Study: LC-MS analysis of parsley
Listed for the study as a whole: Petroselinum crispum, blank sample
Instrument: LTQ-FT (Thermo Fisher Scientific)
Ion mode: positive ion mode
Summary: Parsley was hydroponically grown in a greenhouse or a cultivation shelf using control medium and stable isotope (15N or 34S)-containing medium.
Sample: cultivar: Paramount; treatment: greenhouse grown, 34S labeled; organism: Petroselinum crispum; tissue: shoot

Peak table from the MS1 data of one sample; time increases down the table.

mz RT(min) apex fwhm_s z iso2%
425.0929 39.83 4.5e4 20 1 -
379.1761 39.83 4.1e4 14 - -
690.6684 39.83 2.4e4 27 - -
395.1500 39.86 5.7e4 14 - -
499.2391 39.86 3.2e4 20 1 -
613.9306 39.86 2.7e4 17 - -
478.2287 39.89 3.3e4 26 1 -
500.1767 39.92 4.9e4 13 1 -
701.2665 39.92 2.3e4 14 1 -
451.2152 39.95 4.6e4 17 - -
496.2394 39.95 4.4e4 31 - -
581.6193 39.95 3.5e4 20 - -
650.0431 39.95 3.0e4 22 - -
517.2033 39.95 2.5e4 17 - -
480.4707 39.95 2.4e4 20 - -
552.5395 39.95 2.3e4 18 - -
714.2613 39.98 5.1e4 13 1 -
538.1760 40.01 3.2e4 13 1 -
650.0592 40.01 2.5e4 13 - -
297.1909 40.01 2.5e4 18 - -
314.2175 40.04 7.2e4 15 1 -
636.3810 40.04 5.7e4 12 1 -
429.2696 40.04 5.0e4 12 1 -
629.2791 40.04 4.9e4 12 1 -
591.3232 40.04 3.6e4 14 1 -
770.4391 40.04 2.6e4 14 1 -
352.1604 40.08 7.6e4 18 1 -
526.2073 40.08 2.5e4 10 - -
581.5955 40.08 2.5e4 8 - -
476.2129 40.11 2.3e4 25 1 -
565.1194 40.14 4.1e4 18 1 -
340.1028 40.14 3.8e4 14 - -
441.2333 40.14 3.5e4 14 1 -
681.1668 40.14 3.2e4 12 1 -
406.2437 40.18 9.3e4 16 1 -
522.2187 40.18 7.8e4 16 1 -
459.6979 40.18 3.8e4 10 - -
485.1290 40.18 3.3e4 24 1 -
682.3863 40.22 5.8e4 14 1 -
517.2283 40.22 3.7e4 14 1 -
526.2287 40.25 8.7e4 16 1 -
443.2979 40.25 3.6e4 12 1 -
613.2495 40.25 2.4e4 16 1 -
631.2604 40.28 5.4e4 16 1 -
447.2228 40.28 5.1e4 16 1 -
581.6101 40.31 2.9e4 34 - -
404.2282 40.31 2.7e4 14 1 -
580.3002 40.31 2.4e4 14 - -
613.9199 40.31 2.3e4 40 - -
783.1623 40.34 8.8e4 12 1 10
416.2493 40.34 4.5e4 16 1 -
400.2178 40.38 9.4e4 16 1 -
508.2030 40.38 3.4e4 18 1 -
504.3383 40.41 7.7e4 14 1 -
497.2362 40.41 6.6e4 12 1 -
581.6230 40.41 2.7e4 24 - -
650.0480 40.41 2.5e4 24 - -
476.2974 40.44 4.6e4 14 - -
391.2845 40.44 2.3e4 174 - -
398.2022 40.48 4.6e4 16 1 -
813.2091 40.48 4.0e4 14 1 -
499.2388 40.51 6.7e4 14 1 -
621.1818 40.51 5.6e4 12 1 -
627.1562 40.51 4.7e4 14 1 -
409.1292 40.51 2.4e4 16 - -
416.2312 40.54 9.1e4 16 1 -
571.2238 40.58 9.3e4 20 1 -
384.2229 40.58 5.6e4 14 1 -
588.2502 40.58 5.1e4 16 1 -
522.1823 40.58 4.2e4 18 1 -
353.1626 40.58 2.7e4 16 1 -
390.1396 40.58 2.6e4 20 1 -
404.1189 40.61 6.0e4 18 1 -
521.1872 40.61 4.0e4 26 1 22
503.1916 40.61 3.1e4 14 1 48
538.2134 40.61 2.9e4 24 1 44
609.2029 40.61 2.4e4 16 - -
594.3700 40.65 8.0e4 12 1 -
415.2539 40.65 3.2e4 14 1 -
468.2079 40.65 3.0e4 14 - -
433.1707 40.65 2.9e4 16 1 -
341.1384 40.68 6.6e4 12 1 -
757.2194 40.68 4.2e4 12 1 -
413.1080 40.68 2.8e4 14 1 -
491.2127 40.68 2.3e4 16 1 -
562.1770 40.71 3.6e4 16 1 -
606.2973 40.71 2.6e4 12 - -
613.9514 40.71 2.3e4 12 - -
526.2432 40.75 2.9e4 22 - -
434.2024 40.78 3.7e4 16 1 -
447.2228 40.78 3.4e4 16 - -
650.0577 40.78 2.4e4 51 - -
581.6365 40.81 3.1e4 21 - -
870.4710 40.81 3.1e4 10 1 -
650.0640 40.81 3.0e4 12 - -
613.9446 40.81 2.4e4 34 - -
311.1702 40.84 3.3e4 14 - -
463.2178 40.84 2.8e4 23 1 -
356.2280 40.84 2.6e4 15 - -
581.6513 40.87 3.3e4 7 - -
526.2556 40.87 3.1e4 13 - -
650.0798 40.87 2.8e4 9 - -
613.9647 40.87 2.6e4 6 - -
480.4955 40.87 2.3e4 15 - -
607.2028 40.91 2.7e4 18 - -
581.6299 40.96 2.6e4 54 - -
526.2372 40.96 2.4e4 60 - -
680.4073 40.96 2.3e4 14 1 -
635.3493 40.96 2.3e4 13 1 -
473.2960 40.99 4.8e4 13 1 -
581.6187 40.99 3.2e4 16 - -
526.2274 40.99 3.2e4 16 1 -
613.9316 40.99 2.7e4 18 - -
569.2812 40.99 2.6e4 13 1 -
480.4698 40.99 2.4e4 16 - -
439.1763 41.02 8.8e4 16 1 11
383.2098 41.02 8.5e4 13 1 -
423.2024 41.02 6.7e4 13 1 -
387.2016 41.02 2.3e4 16 1 -
511.2157 41.05 5.7e4 15 1 -
498.2550 41.05 4.5e4 13 1 -
473.2596 41.08 1.0e5 15 1 -
650.0413 41.08 2.7e4 16 - -
490.2763 41.08 2.5e4 17 - -
495.2415 41.08 2.5e4 13 - -
631.2607 41.12 6.5e4 15 1 -
518.3175 41.12 5.6e4 13 1 -
528.2655 41.15 4.0e4 15 1 -
511.2390 41.15 3.6e4 17 1 -
581.6062 41.18 3.2e4 26 - -
526.2163 41.18 2.9e4 12 - -
486.2913 41.24 2.6e4 13 - -
756.4050 41.28 1.1e5 11 1 7
551.2128 41.28 3.0e4 13 1 -
506.1661 41.28 2.6e4 23 1 -
340.1602 41.31 3.3e4 15 1 -
642.2398 41.31 3.3e4 17 1 -
581.5935 41.31 2.8e4 15 - -
717.2613 41.31 2.6e4 13 1 -
526.2056 41.31 2.6e4 17 - -
499.2390 41.31 2.6e4 13 - -
650.0105 41.31 2.4e4 13 - -
613.9003 41.31 2.2e4 13 - -
566.2811 41.34 3.9e4 15 1 -
699.2506 41.34 3.3e4 13 1 -
521.2599 41.34 3.1e4 27 - -
607.2027 41.37 5.2e4 19 - -
395.0974 41.37 3.3e4 13 1 -
616.2606 41.40 5.6e4 13 1 -
548.3647 41.40 4.9e4 11 1 -
581.6182 41.40 3.1e4 15 - -
526.2266 41.40 3.1e4 19 - -
541.2626 41.40 2.9e4 15 1 -
419.1703 41.40 2.9e4 15 1 -
650.0411 41.40 2.7e4 19 - -
613.9277 41.40 2.5e4 29 - -
843.2200 41.43 7.1e4 13 1 13
613.9215 41.43 2.7e4 13 - -
340.1028 41.46 1.1e5 21 1 -
450.1972 41.46 3.9e4 19 1 -
846.3037 41.46 3.3e4 13 1 -
638.3963 41.46 3.3e4 13 1 -
410.2022 41.46 2.4e4 17 - -
783.1625 41.49 6.9e4 17 1 -
581.6236 41.49 3.2e4 10 - -
441.2333 41.49 2.7e4 15 1 -
552.5309 41.49 2.4e4 14 - -
436.2180 41.53 7.4e4 19 1 -
608.2192 41.53 7.2e4 17 1 -
386.2749 41.53 5.7e4 17 1 -
460.2755 41.53 4.7e4 15 1 -
379.1731 41.53 3.6e4 15 1 -
506.1872 41.53 2.9e4 17 - -
581.6090 41.56 3.5e4 19 - -
344.1341 41.56 3.0e4 19 1 -
437.1656 41.56 2.2e4 17 - -
526.2193 41.59 3.4e4 21 - -
385.1858 41.62 9.1e4 16 1 -
581.6022 41.62 3.1e4 14 - -
526.2127 41.62 2.9e4 8 - -
650.0247 41.62 2.7e4 10 - -
613.9136 41.62 2.5e4 10 - -
896.4135 41.62 2.3e4 14 1 -
397.1890 41.66 6.8e4 14 1 -
295.1025 41.66 4.6e4 12 - -
942.4557 41.66 2.6e4 12 1 -
650.3235 41.66 2.4e4 16 - -
530.1873 41.69 8.3e4 16 1 -
495.1500 41.69 7.1e4 16 1 -
453.1556 41.69 5.5e4 14 1 13
437.1815 41.69 3.0e4 16 1 -
379.1785 41.69 2.9e4 14 - -
650.0010 41.69 2.6e4 18 - -
425.1445 41.72 2.5e4 18 1 -
459.2802 41.76 4.2e4 14 1 -
339.0923 41.76 3.4e4 16 - -
326.1810 41.76 3.3e4 14 - -
465.1395 41.79 4.1e4 16 1 -
612.2503 41.79 3.3e4 16 1 -
650.0496 41.79 2.7e4 23 - -
526.2355 41.79 2.7e4 14 - -
339.1076 41.82 6.4e4 20 1 -
350.2174 41.82 4.6e4 8 - -
506.1661 41.82 3.6e4 20 1 -
492.2079 41.82 3.4e4 14 1 -
498.2549 41.82 2.8e4 18 1 -
547.2392 41.86 3.3e4 16 - -
345.1697 41.86 2.6e4 14 1 -
542.2601 41.89 1.1e5 14 1 -
363.1802 41.89 6.2e4 14 1 -
347.1702 41.89 4.6e4 16 1 -
650.0336 41.89 2.5e4 12 - -
647.2187 41.92 4.9e4 17 1 -
800.4320 41.92 3.6e4 11 1 -
693.3336 41.92 3.1e4 14 1 -
412.2181 41.95 6.0e4 13 1 -
484.2757 41.95 5.6e4 15 1 -
538.2863 41.95 3.7e4 24 1 -
613.9369 41.95 2.6e4 23 - -
418.2471 41.95 2.6e4 15 - -
521.1294 41.95 2.4e4 15 1 -
700.2096 41.95 2.3e4 13 1 -
432.1505 41.98 3.8e4 19 1 -
581.6275 41.98 2.9e4 23 - -
467.2491 41.98 2.3e4 19 1 -
483.2027 42.01 9.2e4 14 1 17
387.2016 42.01 6.9e4 17 1 -
467.2286 42.01 4.4e4 14 1 -
581.6096 42.01 3.9e4 10 - -
427.2361 42.01 3.7e4 14 - -
413.1445 42.01 2.8e4 19 1 -
404.2282 42.01 2.4e4 15 - -
690.6615 42.01 2.4e4 15 - -
464.2131 42.05 5.5e4 14 1 -
517.2861 42.05 4.7e4 16 1 -
463.2687 42.05 4.0e4 13 - -
787.2670 42.05 3.8e4 14 1 -
550.1397 42.08 7.3e4 14 1 -
463.2179 42.08 5.4e4 14 1 25
548.1441 42.08 4.8e4 12 1 -
526.2189 42.08 3.3e4 14 - -
555.2418 42.08 2.9e4 14 - -
545.2236 42.08 2.7e4 16 - -
509.1771 42.11 3.8e4 19 1 -
562.3439 42.11 2.7e4 16 1 -
347.1339 42.15 4.6e4 19 1 -
274.1287 42.15 2.6e4 10 - -
447.2229 42.18 4.7e4 16 1 -
612.2504 42.18 3.4e4 16 1 -
465.2334 42.21 7.3e4 17 1 -
541.3221 42.21 4.0e4 13 1 -
547.2392 42.24 7.6e4 17 1 -
650.0183 42.24 2.8e4 24 - -
613.9074 42.24 2.7e4 26 - -
509.2231 42.24 2.4e4 13 1 -
480.4520 42.24 2.3e4 12 - -
350.2175 42.27 9.2e4 13 1 -
547.3331 42.27 8.0e4 13 1 -
434.2024 42.27 3.5e4 32 - -
592.3908 42.27 3.0e4 13 1 -
585.2887 42.27 2.5e4 11 1 -
480.4706 42.27 2.2e4 39 - -
512.2341 42.30 5.8e4 13 1 -
442.1710 42.34 3.4e4 13 1 -
542.2449 42.37 7.0e4 12 1 -
352.1603 42.37 5.2e4 18 1 -
393.1524 42.37 3.9e4 17 1 -
363.1650 42.37 3.7e4 16 1 -
581.5971 42.37 3.1e4 23 - -
526.2100 42.37 2.9e4 12 - -
355.1963 42.40 1.1e5 18 1 -
400.2543 42.40 6.9e4 18 1 -
281.1385 42.40 4.9e4 15 1 -
455.2491 42.40 3.5e4 13 - -
613.9174 42.40 3.2e4 16 - -
551.2130 42.40 2.8e4 14 - -
472.2755 42.40 2.7e4 15 - -
443.1915 42.40 2.7e4 15 1 -
586.2502 42.40 2.4e4 14 - -
526.2022 42.40 2.4e4 26 - -
461.2019 42.40 2.3e4 14 1 -
765.2247 42.43 5.7e4 15 1 -
480.4598 42.43 2.8e4 38 - -
942.3265 42.43 2.5e4 13 1 -
519.1867 42.47 4.3e4 16 1 -
349.0894 42.47 2.9e4 11 - -
399.1652 42.47 2.4e4 45 - -
389.2172 42.50 6.3e4 14 1 -
502.2863 42.50 4.6e4 18 1 -
539.3432 42.50 4.3e4 22 1 -
325.1129 42.50 2.9e4 9 - -
411.1137 42.50 2.8e4 16 - -
762.3187 42.55 1.1e5 16 1 9
327.1076 42.55 8.9e4 18 1 -
653.2083 42.55 6.2e4 16 1 -
616.2608 42.55 6.1e4 20 1 -
365.0635 42.55 4.4e4 23 - -
372.1655 42.55 4.3e4 18 1 -
419.1915 42.55 3.7e4 16 1 -
745.2926 42.55 3.6e4 14 1 -
429.1394 42.55 3.5e4 14 - -
538.2863 42.55 3.2e4 14 1 -
581.2449 42.55 3.0e4 12 1 -
383.1701 42.55 2.7e4 18 1 -
489.1609 42.55 2.7e4 16 - -
869.2363 42.55 2.4e4 12 1 -
344.1393 42.55 2.4e4 18 - -
445.1344 42.58 8.1e4 17 1 -
506.1873 42.58 5.2e4 14 1 -
650.0510 42.58 2.8e4 28 - -
508.2028 42.58 2.4e4 16 - -
694.3502 42.58 2.4e4 14 - -
549.1973 42.58 2.4e4 14 - -
480.4782 42.58 2.4e4 16 - -
325.1131 42.61 3.8e4 5 - -
462.1611 42.61 3.1e4 17 - -
675.1906 42.61 2.9e4 18 - -
346.1122 42.64 1.1e5 14 1 -
672.2132 42.64 7.0e4 11 1 -
670.2180 42.64 3.8e4 9 1 -
581.6347 42.64 3.1e4 14 - -
349.0897 42.64 2.8e4 11 1 -
643.3177 42.64 2.6e4 41 1 -
650.0616 42.64 2.6e4 12 - -
613.9487 42.64 2.6e4 9 - -
799.2099 42.64 2.3e4 14 1 -
497.1820 42.67 6.6e4 14 1 -
344.1165 42.67 6.5e4 12 1 -
843.2202 42.67 4.7e4 15 1 -
481.2081 42.67 3.1e4 16 - -
534.1823 42.67 2.9e4 11 1 -
480.4733 42.67 2.7e4 19 - -
535.2755 42.67 2.6e4 12 1 -
456.1867 42.70 1.1e5 14 1 -
423.2049 42.70 4.2e4 12 1 -
492.2445 42.70 4.1e4 16 - -
650.0430 42.70 3.6e4 20 - -
473.2135 42.73 5.5e4 14 1 27
641.1722 42.73 4.5e4 14 1 -
550.2137 42.73 3.9e4 16 1 -
537.1246 42.73 3.3e4 17 1 -
526.2105 42.76 2.8e4 16 - -
576.2293 42.76 2.2e4 16 - -
430.3013 42.78 6.0e4 16 1 -
899.2471 42.78 5.0e4 12 1 -
503.3068 42.78 4.8e4 14 1 -
423.1997 42.78 4.7e4 16 - -
848.3927 42.78 3.7e4 10 1 -
507.3025 42.81 1.1e5 5 - -
581.6059 42.81 3.9e4 20 - -
650.0265 42.81 3.3e4 16 - -
613.9135 42.81 3.0e4 13 - -
690.6514 42.81 2.7e4 16 - -
736.6915 42.81 2.4e4 13 - -
552.5251 42.81 2.4e4 18 - -
829.2201 42.84 1.2e5 13 1 11
612.2506 42.84 4.3e4 16 1 -
385.1860 42.84 4.2e4 14 1 -
541.3225 42.84 4.0e4 13 1 -
339.1076 42.84 3.3e4 13 1 -
717.2609 42.84 2.4e4 14 1 -
653.2827 42.87 6.1e4 19 1 -
443.1916 42.87 5.5e4 14 1 -
390.1761 42.87 4.0e4 17 1 -
425.0929 42.87 3.6e4 18 1 -
526.2257 42.87 3.2e4 19 - -
613.9221 42.87 3.0e4 18 - -
859.2151 42.87 2.9e4 11 1 -
547.2394 42.87 2.9e4 14 1 -
934.3941 42.87 2.8e4 11 1 -
480.4643 42.87 2.6e4 10 - -
552.5316 42.87 2.4e4 10 - -
595.2240 42.87 2.3e4 13 - -
564.1929 42.90 4.5e4 26 - -
581.6109 42.90 3.5e4 17 - -
650.0363 42.90 3.3e4 17 - -
690.6628 42.90 2.7e4 14 - -
736.7040 42.90 2.3e4 14 - -
527.2291 42.94 7.6e4 12 1 13
471.2624 42.94 5.7e4 12 1 -
581.6167 42.94 3.6e4 34 - -
511.2549 42.94 3.1e4 14 1 -
472.1453 42.94 2.3e4 22 - -
413.1081 42.97 1.0e5 21 1 -
586.2502 42.97 4.4e4 15 1 -
842.2363 42.97 3.9e4 14 1 -
561.3124 42.97 2.9e4 14 - -
825.2101 42.97 2.3e4 16 1 -
295.1025 43.00 3.0e4 17 - -
462.2732 43.00 2.9e4 16 1 -
896.3777 43.04 6.8e4 14 1 16
249.0607 43.04 2.4e4 24 - -
449.2385 43.07 9.2e4 14 1 -
892.3463 43.07 6.7e4 22 1 11
287.1854 43.07 4.4e4 14 1 -
460.2757 43.10 4.4e4 14 - -
551.1039 43.10 3.8e4 16 1 -
591.3594 43.10 3.8e4 18 1 -
946.4874 43.10 3.6e4 12 1 -
295.1025 43.13 4.2e4 16 1 -
